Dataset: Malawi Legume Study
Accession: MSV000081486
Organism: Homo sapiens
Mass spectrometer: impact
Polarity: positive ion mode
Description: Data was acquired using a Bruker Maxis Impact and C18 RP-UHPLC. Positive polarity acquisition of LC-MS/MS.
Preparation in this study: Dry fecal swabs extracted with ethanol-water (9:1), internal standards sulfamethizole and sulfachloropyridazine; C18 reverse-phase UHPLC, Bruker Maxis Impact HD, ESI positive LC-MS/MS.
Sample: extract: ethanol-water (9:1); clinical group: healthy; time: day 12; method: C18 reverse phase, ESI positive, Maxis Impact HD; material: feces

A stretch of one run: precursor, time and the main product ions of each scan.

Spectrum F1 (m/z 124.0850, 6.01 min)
m/z (Th) | intensity
79.0549 | 56
84.0320 | 27
124.0855 | 1000

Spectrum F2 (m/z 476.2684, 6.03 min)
m/z (Th) | intensity
120.9684 | 73
129.0523 | 82
313.2723 | 239
337.2677 | 143
339.2794 | 73
412.0312 | 71
433.2292 | 629
434.2381 | 170
474.2685 | 82
476.2747 | 1000

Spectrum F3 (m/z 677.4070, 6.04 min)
m/z (Th) | intensity
337.1020 | 413
365.1314 | 715
366.1378 | 248
400.6638 | 85
445.0495 | 76
532.3079 | 118
534.6825 | 111
538.5251 | 260
632.4028 | 83
677.4080 | 1000

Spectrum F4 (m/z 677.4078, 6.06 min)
m/z (Th) | intensity
337.1028 | 583
338.1103 | 263
364.1409 | 133
365.1359 | 560
366.1360 | 171
537.4872 | 123
538.5134 | 208
539.5153 | 140
625.5920 | 133
677.4084 | 1000

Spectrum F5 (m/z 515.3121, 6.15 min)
m/z (Th) | intensity
86.0944 | 110
104.1064 | 729
146.9811 | 156
184.0690 | 70
313.2707 | 178
459.1816 | 55
459.2432 | 1000
460.2462 | 105
513.3007 | 47
515.3144 | 666

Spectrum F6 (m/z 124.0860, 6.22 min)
m/z (Th) | intensity
83.0588 | 30
124.0859 | 1000

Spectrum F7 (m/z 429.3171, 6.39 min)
m/z (Th) | intensity
156.9977 | 68
165.1682 | 75
169.0883 | 79
207.1102 | 79
369.1614 | 75
387.2077 | 68
407.0685 | 96
427.2982 | 91
427.3713 | 117
429.3167 | 1000

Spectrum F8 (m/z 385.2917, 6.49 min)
m/z (Th) | intensity
129.0521 | 71
173.1291 | 76
291.1986 | 61
303.0294 | 74
304.8348 | 84
341.1924 | 66
353.2527 | 66
368.6716 | 66
383.1505 | 71
385.2927 | 1000

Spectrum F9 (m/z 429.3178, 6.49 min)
m/z (Th) | intensity
87.9808 | 88
95.0859 | 137
172.9894 | 85
226.9403 | 173
290.8639 | 82
309.0645 | 85
408.0753 | 124
411.1607 | 85
427.2989 | 95
429.3170 | 1000

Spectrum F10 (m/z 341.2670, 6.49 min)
m/z (Th) | intensity
105.0314 | 124
106.0864 | 81
163.0764 | 141
216.9084 | 65
281.1703 | 62
321.1740 | 67
324.2224 | 60
339.1129 | 198
339.2386 | 203
341.2624 | 1000

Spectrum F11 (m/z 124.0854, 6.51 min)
m/z (Th) | intensity
122.1004 | 24
124.0863 | 1000

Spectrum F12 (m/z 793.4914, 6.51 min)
m/z (Th) | intensity
155.1061 | 151
175.1504 | 88
184.0742 | 136
204.0827 | 112
337.1028 | 151
403.9229 | 94
537.5051 | 142
634.9064 | 124
689.7517 | 106
793.4976 | 1000

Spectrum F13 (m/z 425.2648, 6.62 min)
m/z (Th) | intensity
144.1019 | 38
204.0747 | 39
211.7883 | 51
255.0228 | 35
283.0563 | 35
340.2488 | 44
365.9434 | 45
367.2923 | 37
392.7875 | 38
425.2684 | 1000

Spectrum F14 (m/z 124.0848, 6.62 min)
m/z (Th) | intensity
83.0623 | 19
96.0489 | 18
122.0822 | 35
124.0865 | 1000

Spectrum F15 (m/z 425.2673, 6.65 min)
m/z (Th) | intensity
126.0298 | 21
133.0994 | 16
151.0778 | 24
162.9787 | 18
182.0715 | 18
242.1275 | 14
248.1381 | 24
294.7174 | 18
374.7652 | 24
425.2656 | 1000

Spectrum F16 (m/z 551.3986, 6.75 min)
m/z (Th) | intensity
167.0205 | 67
197.1215 | 132
206.1245 | 139
337.2081 | 283
338.2093 | 102
374.2595 | 1000
374.7620 | 508
375.2594 | 158
548.3690 | 72
551.4040 | 68

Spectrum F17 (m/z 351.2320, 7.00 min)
m/z (Th) | intensity
85.0985 | 232
137.1303 | 225
169.1974 | 232
223.0487 | 239
288.6856 | 203
331.2190 | 312
333.2893 | 283
334.7643 | 283
338.3427 | 210
351.2356 | 1000

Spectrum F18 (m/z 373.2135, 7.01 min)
m/z (Th) | intensity
240.1546 | 123
259.1248 | 111
313.2075 | 249
331.2106 | 249
350.2628 | 259
350.6871 | 114
350.7577 | 268
351.2615 | 111
371.2771 | 129
373.2159 | 1000

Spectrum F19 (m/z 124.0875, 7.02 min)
m/z (Th) | intensity
84.0436 | 24
124.0874 | 1000

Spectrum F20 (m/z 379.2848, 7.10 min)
m/z (Th) | intensity
113.1355 | 64
123.1165 | 58
139.0689 | 68
264.9534 | 62
267.0356 | 52
277.1101 | 56
377.1591 | 56
377.2202 | 89
377.2845 | 66
379.2874 | 1000

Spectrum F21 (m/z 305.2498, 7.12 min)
m/z (Th) | intensity
81.0705 | 201
123.1166 | 135
151.1543 | 132
188.1547 | 129
193.1224 | 149
207.1438 | 169
245.2314 | 117
287.2273 | 178
303.2261 | 115
305.2518 | 1000

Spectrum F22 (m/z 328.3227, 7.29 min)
m/z (Th) | intensity
101.0720 | 57
160.0056 | 57
168.1488 | 62
239.7470 | 102
245.1944 | 60
269.9542 | 64
310.3165 | 115
311.3014 | 93
312.3036 | 75
328.3266 | 1000

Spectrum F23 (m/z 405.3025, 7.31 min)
m/z (Th) | intensity
90.9764 | 76
100.0806 | 111
222.1132 | 76
256.2463 | 76
333.2880 | 76
337.1093 | 76
338.1241 | 80
364.0868 | 80
387.3420 | 146
405.3034 | 1000

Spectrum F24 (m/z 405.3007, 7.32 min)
m/z (Th) | intensity
111.0802 | 70
149.0382 | 161
264.2626 | 88
334.7081 | 82
337.1098 | 97
337.1979 | 79
402.4480 | 97
402.9708 | 70
403.0601 | 79
405.3025 | 1000

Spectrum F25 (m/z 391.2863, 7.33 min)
m/z (Th) | intensity
139.0964 | 98
154.1209 | 82
167.0420 | 115
177.0544 | 85
206.0554 | 111
234.1106 | 144
322.8961 | 79
345.2247 | 92
349.3597 | 82
391.2843 | 1000

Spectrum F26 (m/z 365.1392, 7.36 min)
m/z (Th) | intensity
101.0462 | 27
151.0865 | 27
193.0782 | 28
195.0795 | 28
223.0863 | 29
240.1631 | 33
267.0482 | 37
324.0187 | 29
348.3045 | 48
365.1394 | 1000

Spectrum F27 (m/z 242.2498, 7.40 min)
m/z (Th) | intensity
84.0806 | 55
85.1023 | 90
119.0590 | 71
137.0947 | 61
198.0950 | 55
209.1175 | 103
220.0134 | 64
226.0788 | 87
242.2503 | 1000

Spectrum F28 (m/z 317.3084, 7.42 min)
m/z (Th) | intensity
75.0435 | 168
104.8790 | 84
105.0309 | 94
149.0342 | 94
149.0617 | 1000
150.0654 | 141
151.0671 | 84
157.0840 | 84
233.0297 | 91
259.3175 | 115

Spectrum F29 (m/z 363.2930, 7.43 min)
m/z (Th) | intensity
99.0763 | 272
147.0095 | 320
184.0949 | 301
217.0258 | 223
293.1173 | 233
320.2743 | 243
321.0890 | 243
323.8807 | 301
361.2386 | 223
363.2952 | 1000

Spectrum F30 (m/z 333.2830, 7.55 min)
m/z (Th) | intensity
109.1032 | 92
135.1191 | 64
149.0616 | 1000
151.1555 | 72
196.1267 | 90
205.1930 | 88
208.1217 | 96
314.9240 | 70
331.2211 | 131
333.2811 | 105

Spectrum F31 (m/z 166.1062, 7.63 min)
m/z (Th) | intensity
81.0431 | 56
82.0655 | 60
83.0624 | 56
107.0639 | 100
124.0884 | 1000
125.0735 | 83
125.0894 | 89
148.0886 | 104
151.0131 | 108
156.9966 | 62

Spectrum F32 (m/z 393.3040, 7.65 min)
m/z (Th) | intensity
81.0731 | 47
140.0691 | 39
149.0248 | 39
195.1190 | 40
327.2302 | 58
333.1337 | 39
375.2229 | 47
390.9790 | 47
391.2095 | 105
393.3032 | 1000

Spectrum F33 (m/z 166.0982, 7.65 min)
m/z (Th) | intensity
75.0210 | 68
77.0415 | 60
97.0778 | 47
107.0624 | 38
123.0901 | 35
124.0886 | 849
125.0938 | 38
148.0908 | 46
151.0123 | 60
166.0995 | 1000

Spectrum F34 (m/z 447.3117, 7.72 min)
m/z (Th) | intensity
87.9767 | 154
175.0784 | 76
184.9861 | 76
263.0084 | 85
349.3290 | 79
398.9295 | 79
399.2206 | 164
400.2517 | 101
445.2423 | 245
447.3131 | 1000

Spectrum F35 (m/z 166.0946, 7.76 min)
m/z (Th) | intensity
82.0658 | 48
86.0609 | 36
107.0602 | 70
124.0878 | 1000
125.0872 | 77
137.0665 | 40
147.0928 | 47
148.0863 | 79
148.1121 | 36
149.9281 | 45

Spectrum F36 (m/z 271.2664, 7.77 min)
m/z (Th) | intensity
147.1174 | 216
148.0994 | 189
190.0533 | 261
208.0406 | 198
212.1218 | 207
214.1070 | 234
227.2056 | 252
230.1450 | 802
243.1337 | 189
271.2684 | 1000

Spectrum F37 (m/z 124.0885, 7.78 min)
m/z (Th) | intensity
83.0607 | 16
108.0425 | 8
117.1547 | 18
122.0889 | 9
124.0878 | 1000

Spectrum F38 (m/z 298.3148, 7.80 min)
m/z (Th) | intensity
84.0785 | 67
184.8881 | 64
189.1003 | 62
207.1015 | 95
237.1171 | 70
252.8016 | 95
256.2650 | 230
256.3123 | 87
257.2743 | 168
298.3137 | 1000

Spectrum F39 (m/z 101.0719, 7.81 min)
m/z (Th) | intensity
83.0855 | 62
101.0714 | 1000

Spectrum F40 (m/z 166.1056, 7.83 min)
m/z (Th) | intensity
124.0885 | 1000
125.0669 | 21
125.0925 | 65
137.0789 | 35
148.0932 | 49
149.0846 | 27
151.0115 | 31

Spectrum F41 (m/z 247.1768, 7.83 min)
m/z (Th) | intensity
83.0551 | 60
124.0887 | 1000
125.0908 | 53
148.0902 | 126
165.1137 | 82
177.9899 | 47
190.0450 | 72
206.9607 | 49
212.1111 | 49
221.1542 | 70

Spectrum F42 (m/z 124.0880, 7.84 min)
m/z (Th) | intensity
83.0600 | 12
84.0470 | 16
86.0336 | 9
86.0850 | 16
96.0618 | 6
107.0628 | 8
115.9704 | 7
124.0884 | 1000

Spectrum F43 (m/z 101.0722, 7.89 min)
m/z (Th) | intensity
78.0503 | 120
98.0106 | 74
101.0712 | 1000

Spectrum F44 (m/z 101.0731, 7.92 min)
m/z (Th) | intensity
83.0856 | 228
84.0646 | 69
98.0088 | 109
101.0708 | 1000

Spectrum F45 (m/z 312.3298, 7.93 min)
m/z (Th) | intensity
88.0760 | 43
95.0557 | 24
122.9092 | 18
135.1206 | 16
149.0629 | 134
257.9323 | 20
270.2843 | 43
281.1153 | 18
310.3184 | 20
312.3308 | 1000

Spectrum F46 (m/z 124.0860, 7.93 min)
m/z (Th) | intensity
83.0372 | 5
83.0597 | 18
84.0640 | 6
124.0882 | 1000

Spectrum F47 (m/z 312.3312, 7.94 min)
m/z (Th) | intensity
81.0760 | 92
88.0713 | 121
119.0860 | 102
149.0627 | 388
252.1708 | 105
269.2913 | 143
270.2861 | 252
271.2787 | 89
310.3091 | 178
312.3299 | 1000

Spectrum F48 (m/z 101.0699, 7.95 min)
m/z (Th) | intensity
83.0867 | 126
101.0720 | 1000

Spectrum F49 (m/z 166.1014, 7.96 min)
m/z (Th) | intensity
83.0609 | 35
84.0465 | 91
84.9592 | 38
107.0565 | 83
123.0942 | 38
124.0884 | 922
125.0761 | 53
125.0912 | 54
126.0678 | 41
166.1004 | 1000

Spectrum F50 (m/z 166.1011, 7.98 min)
m/z (Th) | intensity
83.0607 | 35
85.0390 | 42
124.0879 | 1000
124.1115 | 48
125.0739 | 96
126.0594 | 38
148.0846 | 49
149.0757 | 51
150.0695 | 48
166.0993 | 983

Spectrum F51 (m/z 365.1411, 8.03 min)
m/z (Th) | intensity
90.9786 | 36
97.0667 | 30
177.1654 | 21
181.0927 | 21
184.8888 | 21
229.1367 | 21
243.1041 | 26
247.1521 | 21
341.2425 | 27
365.1407 | 1000

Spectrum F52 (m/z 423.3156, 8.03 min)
m/z (Th) | intensity
158.9632 | 115
159.0026 | 132
176.9948 | 125
180.9912 | 209
189.0150 | 122
359.2206 | 105
409.4371 | 125
421.2213 | 152
421.3397 | 139
423.3155 | 1000

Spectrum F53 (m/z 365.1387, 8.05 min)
m/z (Th) | intensity
93.0514 | 32
158.9604 | 31
168.0364 | 44
226.9531 | 55
243.0998 | 34
305.0734 | 33
363.1833 | 33
363.2146 | 36
363.2645 | 32
365.1416 | 1000

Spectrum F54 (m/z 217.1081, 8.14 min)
m/z (Th) | intensity
80.9492 | 251
85.0412 | 151
124.0917 | 50
175.1034 | 75
176.0870 | 94
177.1010 | 75
189.1143 | 63
194.9667 | 63
202.1311 | 50
217.1088 | 1000

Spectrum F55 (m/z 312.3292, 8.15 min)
m/z (Th) | intensity
96.0873 | 75
97.1027 | 114
149.0629 | 202
162.9040 | 78
169.0354 | 83
242.8515 | 80
275.2840 | 83
307.8655 | 78
310.1310 | 83
312.3318 | 1000

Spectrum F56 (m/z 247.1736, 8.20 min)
m/z (Th) | intensity
83.0632 | 96
124.0573 | 90
124.0886 | 1000
125.0911 | 230
148.0879 | 132
150.0656 | 76
165.1165 | 126
189.1165 | 73
206.1444 | 112
247.1705 | 174

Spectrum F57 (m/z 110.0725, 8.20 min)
m/z (Th) | intensity
88.0100 | 228
96.9031 | 216
97.0110 | 258
105.9886 | 192
106.0171 | 353
110.0693 | 1000

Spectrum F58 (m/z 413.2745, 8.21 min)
m/z (Th) | intensity
109.1062 | 76
115.0781 | 62
121.1038 | 53
157.1227 | 51
207.1299 | 54
249.1863 | 53
269.2865 | 56
329.1333 | 58
345.0468 | 68
413.2757 | 1000

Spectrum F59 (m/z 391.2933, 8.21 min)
m/z (Th) | intensity
104.0092 | 88
107.9692 | 84
109.1040 | 145
113.1371 | 172
140.9817 | 98
149.0277 | 1000
150.0249 | 118
167.0340 | 416
197.1072 | 169
261.1486 | 81

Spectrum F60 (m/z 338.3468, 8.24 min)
m/z (Th) | intensity
81.0730 | 92
83.0869 | 106
86.0585 | 111
109.1029 | 124
121.1020 | 104
135.1206 | 94
156.1384 | 88
321.3205 | 111
336.2083 | 94
338.3468 | 1000

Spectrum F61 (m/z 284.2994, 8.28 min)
m/z (Th) | intensity
80.9517 | 137
84.0821 | 99
90.9751 | 77
139.1161 | 58
184.0904 | 73
216.9274 | 69
242.0529 | 75
257.2716 | 54
267.2955 | 73
284.2991 | 1000

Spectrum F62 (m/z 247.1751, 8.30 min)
m/z (Th) | intensity
107.0924 | 56
124.0895 | 1000
125.0904 | 79
136.9843 | 51
148.0893 | 115
150.1074 | 45
165.0862 | 55
186.1044 | 56
199.9998 | 53
206.1525 | 75

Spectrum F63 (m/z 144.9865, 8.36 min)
m/z (Th) | intensity
85.0156 | 37
85.0424 | 34
87.0153 | 27
104.0476 | 106
116.9727 | 34
121.9683 | 1000
123.9655 | 77
131.9620 | 62
132.9681 | 51
144.9834 | 323

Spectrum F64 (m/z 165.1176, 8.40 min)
m/z (Th) | intensity
84.0661 | 52
107.0630 | 51
109.0498 | 48
123.9511 | 49
124.0874 | 1000
125.0912 | 71
126.0811 | 48
131.0223 | 55
149.0867 | 68
165.1156 | 421

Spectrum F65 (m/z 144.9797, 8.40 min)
m/z (Th) | intensity
85.0402 | 169
104.0471 | 58
121.9680 | 1000
122.9740 | 29
123.9678 | 49
124.9741 | 37
130.0303 | 32
131.9628 | 94

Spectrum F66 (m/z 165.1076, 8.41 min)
m/z (Th) | intensity
107.0602 | 98
108.0653 | 44
121.0803 | 44
124.0890 | 1000
125.0839 | 177
142.9694 | 50
147.0948 | 58
148.0563 | 56
148.0933 | 84

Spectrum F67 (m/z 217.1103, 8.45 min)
m/z (Th) | intensity
80.9485 | 280
90.9779 | 143
130.0290 | 88
137.0964 | 81
158.0975 | 65
159.0600 | 68
159.0884 | 59
174.9572 | 52
184.0856 | 62
217.1067 | 1000

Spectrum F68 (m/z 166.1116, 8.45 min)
m/z (Th) | intensity
81.0408 | 22
92.0532 | 23
121.0798 | 35
124.0897 | 1000
125.0905 | 108
138.1134 | 40
148.0871 | 104
149.0737 | 29

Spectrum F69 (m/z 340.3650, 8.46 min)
m/z (Th) | intensity
88.0790 | 79
99.9463 | 38
163.0811 | 50
295.1595 | 36
304.2589 | 35
337.1132 | 38
338.0764 | 66
338.1150 | 670
338.2046 | 36
340.3618 | 1000

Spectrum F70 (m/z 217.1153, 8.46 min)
m/z (Th) | intensity
80.9475 | 1000
133.9195 | 211
149.0836 | 421
151.9468 | 276
158.0976 | 250
160.1014 | 342
195.0023 | 368
199.1004 | 250

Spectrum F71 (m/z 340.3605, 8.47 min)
m/z (Th) | intensity
126.9188 | 11
157.1552 | 15
214.0721 | 11
256.0088 | 14
337.0983 | 14
338.0646 | 11
338.1125 | 151
338.3471 | 11
338.7198 | 11
340.3605 | 1000

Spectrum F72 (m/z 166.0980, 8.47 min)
m/z (Th) | intensity
83.0611 | 46
84.0438 | 61
107.0590 | 57
109.0742 | 45
123.0810 | 42
124.0881 | 847
125.0700 | 99
125.0862 | 86
164.1202 | 58
166.1009 | 1000

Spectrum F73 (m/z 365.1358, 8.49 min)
m/z (Th) | intensity
90.9742 | 110
140.0724 | 39
158.9597 | 38
184.8487 | 34
190.1053 | 32
195.1032 | 36
226.9504 | 80
363.1097 | 40
363.3433 | 47
365.1359 | 1000

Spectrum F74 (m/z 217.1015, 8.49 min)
m/z (Th) | intensity
90.9756 | 106
134.0479 | 60
136.0829 | 60
153.9540 | 63
158.0685 | 91
161.0658 | 51
172.0762 | 63
176.9547 | 69
187.0991 | 86
217.1029 | 1000

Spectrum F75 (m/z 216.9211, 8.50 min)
m/z (Th) | intensity
80.9471 | 1000
134.0688 | 340
142.0569 | 840
160.0835 | 560
160.1141 | 340
174.9638 | 480
174.9873 | 460
191.0988 | 500
199.0874 | 480

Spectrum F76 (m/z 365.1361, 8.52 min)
m/z (Th) | intensity
90.9755 | 270
158.9632 | 82
184.8911 | 56
193.0837 | 97
226.9481 | 45
322.0769 | 40
323.2370 | 52
348.0154 | 58
349.3013 | 43
365.1351 | 1000

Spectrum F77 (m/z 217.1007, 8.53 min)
m/z (Th) | intensity
80.9480 | 98
81.0750 | 76
82.9450 | 38
134.0773 | 40
137.0737 | 49
170.1918 | 47
184.0815 | 43
189.0779 | 83
202.0975 | 41
217.1031 | 1000

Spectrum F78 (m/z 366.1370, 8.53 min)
m/z (Th) | intensity
140.0036 | 688
151.0113 | 583
184.8832 | 1000
199.0861 | 604
209.0725 | 542
236.9924 | 458
252.8743 | 688
277.1750 | 458
328.1878 | 479
364.3072 | 458

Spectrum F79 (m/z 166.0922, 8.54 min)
m/z (Th) | intensity
83.0610 | 45
84.0432 | 30
95.0368 | 25
107.0591 | 27
108.0601 | 36
124.0494 | 32
124.0856 | 1000
125.0770 | 109
126.0650 | 32
149.1065 | 29

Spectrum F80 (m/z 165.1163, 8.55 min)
m/z (Th) | intensity
81.0436 | 48
84.0475 | 52
102.0573 | 41
107.0605 | 34
122.0801 | 43
124.0863 | 1000
125.0842 | 124
126.1514 | 34
148.0847 | 131
165.1129 | 809

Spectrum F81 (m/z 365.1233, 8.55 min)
m/z (Th) | intensity
80.9441 | 473
90.9732 | 473
105.0355 | 509
149.0255 | 582
165.0665 | 527
184.8902 | 618
226.9566 | 1000
252.8746 | 891
320.8742 | 582
363.2123 | 837

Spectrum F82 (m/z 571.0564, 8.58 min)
m/z (Th) | intensity
81.0292 | 744
175.1317 | 744
203.0540 | 884
215.0755 | 791
217.1285 | 907
305.8767 | 954
313.1992 | 1000
336.9148 | 791
337.1047 | 861
547.3909 | 814

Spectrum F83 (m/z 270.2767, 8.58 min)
m/z (Th) | intensity
134.9920 | 93
149.0813 | 72
150.0740 | 76
151.0138 | 96
203.0646 | 100
211.1441 | 76
212.1084 | 82
230.1407 | 309
231.1228 | 69
270.2789 | 1000

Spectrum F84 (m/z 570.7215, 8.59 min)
m/z (Th) | intensity
87.0429 | 101
115.0745 | 123
117.0914 | 94
157.1048 | 113
184.8883 | 94
215.1450 | 146
233.0242 | 111
233.0733 | 96
371.2305 | 86
570.7200 | 1000

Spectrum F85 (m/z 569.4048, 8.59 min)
m/z (Th) | intensity
117.0856 | 558
123.1149 | 459
175.1323 | 688
186.1254 | 754
226.9533 | 1000
247.8340 | 524
282.2840 | 902
419.2945 | 524
429.2871 | 705
562.6324 | 623

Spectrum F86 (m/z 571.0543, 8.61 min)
m/z (Th) | intensity
117.0881 | 174
175.1352 | 129
186.1234 | 123
255.1536 | 149
293.0745 | 86
299.9413 | 83
337.1062 | 136
365.1394 | 91
524.4369 | 86
571.0515 | 1000

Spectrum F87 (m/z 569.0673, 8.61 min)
m/z (Th) | intensity
81.0317 | 722
117.0902 | 772
158.9654 | 519
175.1320 | 797
186.1234 | 1000
273.1841 | 785
310.3116 | 962
371.1642 | 544
548.3243 | 519
565.7979 | 532

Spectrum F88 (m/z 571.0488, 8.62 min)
m/z (Th) | intensity
81.0305 | 234
117.0904 | 149
215.1438 | 144
226.9562 | 61
255.1622 | 79
273.1906 | 75
287.2402 | 50
302.2096 | 71
525.8670 | 51
571.0573 | 1000

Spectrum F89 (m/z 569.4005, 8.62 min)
m/z (Th) | intensity
117.0840 | 511
133.0840 | 925
175.1333 | 447
184.8869 | 596
186.1250 | 415
226.9498 | 426
247.8371 | 606
248.1662 | 1000
302.2057 | 532
313.1993 | 649

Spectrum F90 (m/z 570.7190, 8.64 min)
m/z (Th) | intensity
89.0581 | 41
117.0914 | 71
157.1023 | 50
186.1193 | 97
215.1471 | 134
233.1746 | 59
244.1650 | 47
282.2877 | 53
331.2249 | 51
570.7192 | 1000

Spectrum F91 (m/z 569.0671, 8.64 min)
m/z (Th) | intensity
81.0320 | 465
117.0896 | 1000
140.0663 | 424
158.9670 | 606
186.1217 | 616
194.0307 | 424
267.1804 | 737
352.8050 | 515
371.2412 | 424
563.4145 | 535

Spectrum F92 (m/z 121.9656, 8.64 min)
m/z (Th) | intensity
121.9651 | 480
122.0513 | 120
122.0688 | 133
122.0974 | 1000

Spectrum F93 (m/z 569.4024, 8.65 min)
m/z (Th) | intensity
226.9526 | 950
244.1692 | 867
282.2740 | 633
352.7994 | 683
427.1694 | 683
504.4531 | 667
545.3624 | 617
562.3882 | 667
563.3745 | 1000
565.8431 | 617

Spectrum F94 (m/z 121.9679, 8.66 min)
m/z (Th) | intensity
121.0570 | 68
121.9644 | 1000
122.0707 | 340
122.0952 | 876

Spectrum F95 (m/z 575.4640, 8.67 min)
m/z (Th) | intensity
170.0522 | 119
177.0473 | 93
236.2314 | 100
307.9924 | 93
346.7907 | 100
504.4309 | 244
571.7186 | 103
573.3478 | 158
573.4892 | 177
575.4644 | 1000

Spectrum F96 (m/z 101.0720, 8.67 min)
m/z (Th) | intensity
83.0843 | 44
98.0054 | 29
101.0699 | 1000

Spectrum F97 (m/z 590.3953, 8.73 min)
m/z (Th) | intensity
117.0888 | 94
186.1215 | 73
226.9500 | 122
264.2661 | 125
290.9229 | 80
305.8912 | 69
409.2682 | 78
587.5494 | 1000
588.3813 | 135
588.5519 | 508

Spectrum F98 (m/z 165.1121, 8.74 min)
m/z (Th) | intensity
84.0445 | 96
107.0626 | 49
119.9727 | 59
123.0908 | 106
124.0859 | 1000
125.0815 | 142
140.9820 | 49
148.0870 | 169
149.0261 | 51
165.1117 | 837

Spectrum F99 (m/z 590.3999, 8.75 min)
m/z (Th) | intensity
81.0298 | 123
117.0900 | 98
186.1266 | 125
215.1449 | 81
264.2670 | 149
576.5705 | 157
587.4672 | 99
587.5515 | 944
588.5497 | 492
590.4015 | 1000

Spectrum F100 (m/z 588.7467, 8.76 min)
m/z (Th) | intensity
99.0786 | 677
117.0899 | 815
175.0906 | 584
175.1319 | 800
184.8867 | 630
244.1613 | 1000
255.1554 | 600
269.9527 | 569
563.3873 | 569
585.3283 | 769

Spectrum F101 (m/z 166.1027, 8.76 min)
m/z (Th) | intensity
84.0445 | 74
106.0272 | 28
107.0586 | 74
124.0463 | 31
124.0865 | 1000
125.0821 | 74
126.0886 | 23
139.0752 | 22
148.0846 | 185
149.0738 | 56

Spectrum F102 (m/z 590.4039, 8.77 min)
m/z (Th) | intensity
117.0912 | 189
175.1301 | 67
233.1698 | 60
264.2667 | 116
286.8605 | 56
302.7343 | 55
576.5781 | 74
587.5461 | 1000
588.5508 | 549
590.3982 | 982

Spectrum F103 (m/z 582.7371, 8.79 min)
m/z (Th) | intensity
117.0892 | 1000
175.1269 | 553
184.8865 | 376
193.1624 | 376
223.1752 | 376
244.1729 | 459
414.0939 | 376
536.5298 | 447
580.4672 | 435
580.8976 | 471

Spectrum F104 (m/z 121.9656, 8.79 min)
m/z (Th) | intensity
80.9325 | 143
121.9653 | 1000

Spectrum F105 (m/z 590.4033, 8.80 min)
m/z (Th) | intensity
117.0902 | 117
175.1310 | 79
186.1232 | 103
215.1455 | 53
264.2670 | 130
576.5781 | 66
587.5494 | 1000
588.5524 | 526
588.8805 | 48
590.4009 | 655

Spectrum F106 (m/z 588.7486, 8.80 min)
m/z (Th) | intensity
99.0780 | 255
117.0899 | 832
175.1304 | 391
186.1232 | 1000
233.1754 | 315
291.2249 | 261
306.2007 | 364
409.2836 | 293
447.3065 | 348
586.4816 | 250

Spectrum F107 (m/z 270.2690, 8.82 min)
m/z (Th) | intensity
132.9970 | 291
148.0882 | 506
149.0706 | 316
185.0837 | 354
190.1051 | 380
202.0980 | 316
213.1191 | 418
230.1381 | 1000
239.1253 | 354
264.9819 | 304

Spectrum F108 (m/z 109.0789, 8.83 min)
m/z (Th) | intensity
93.0450 | 50
105.0126 | 77
106.0174 | 65
109.0761 | 1000

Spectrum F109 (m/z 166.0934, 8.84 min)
m/z (Th) | intensity
83.0606 | 24
84.0435 | 36
107.0603 | 38
124.0865 | 820
125.0693 | 37
125.0922 | 45
148.0873 | 46
149.0768 | 40
150.0732 | 25
166.0967 | 1000

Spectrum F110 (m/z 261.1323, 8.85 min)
m/z (Th) | intensity
80.9468 | 54
90.9755 | 145
122.0662 | 77
136.0525 | 92
159.0526 | 69
191.1608 | 71
217.1284 | 87
218.0971 | 64
243.1054 | 61
261.1296 | 1000

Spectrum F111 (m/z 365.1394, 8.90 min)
m/z (Th) | intensity
90.9755 | 43
123.0443 | 49
158.9642 | 89
164.1189 | 43
184.8955 | 105
223.0967 | 40
226.9527 | 61
243.0898 | 56
307.1218 | 45
365.1375 | 1000

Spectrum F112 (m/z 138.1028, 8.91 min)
m/z (Th) | intensity
137.0685 | 46
137.0883 | 176
137.1072 | 422
138.0396 | 68
138.1022 | 1000

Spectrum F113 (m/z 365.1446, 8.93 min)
m/z (Th) | intensity
90.9764 | 1000
119.0862 | 229
158.9627 | 373
173.0139 | 314
184.8906 | 271
226.9477 | 322
299.1295 | 331
305.1721 | 237
363.1865 | 237
363.2852 | 331

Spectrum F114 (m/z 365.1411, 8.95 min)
m/z (Th) | intensity
87.0247 | 50
90.9737 | 62
121.1013 | 49
158.9669 | 101
184.8866 | 45
226.9511 | 97
300.9664 | 47
319.2089 | 60
343.6686 | 55
365.1357 | 1000

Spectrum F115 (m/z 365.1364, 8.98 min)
m/z (Th) | intensity
90.9768 | 62
109.1001 | 28
138.9447 | 26
158.9651 | 172
168.0373 | 29
184.8866 | 53
226.9496 | 148
252.8732 | 69
269.0994 | 32
365.1354 | 1000

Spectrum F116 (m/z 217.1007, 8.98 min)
m/z (Th) | intensity
80.9475 | 247
82.9410 | 49
90.9757 | 105
134.0799 | 75
135.9288 | 72
136.0835 | 62
176.0909 | 57
177.0939 | 46
199.0984 | 57
217.1042 | 1000

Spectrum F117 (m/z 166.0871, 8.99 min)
m/z (Th) | intensity
84.0425 | 38
107.0605 | 57
123.0797 | 67
124.0857 | 1000
125.0780 | 70
148.0868 | 136
151.0160 | 26

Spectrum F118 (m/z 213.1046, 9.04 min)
m/z (Th) | intensity
130.0660 | 537
152.0066 | 1000
169.0276 | 537
170.1884 | 518
172.0869 | 500
173.0911 | 481
192.9948 | 407
195.0051 | 444
197.0849 | 315
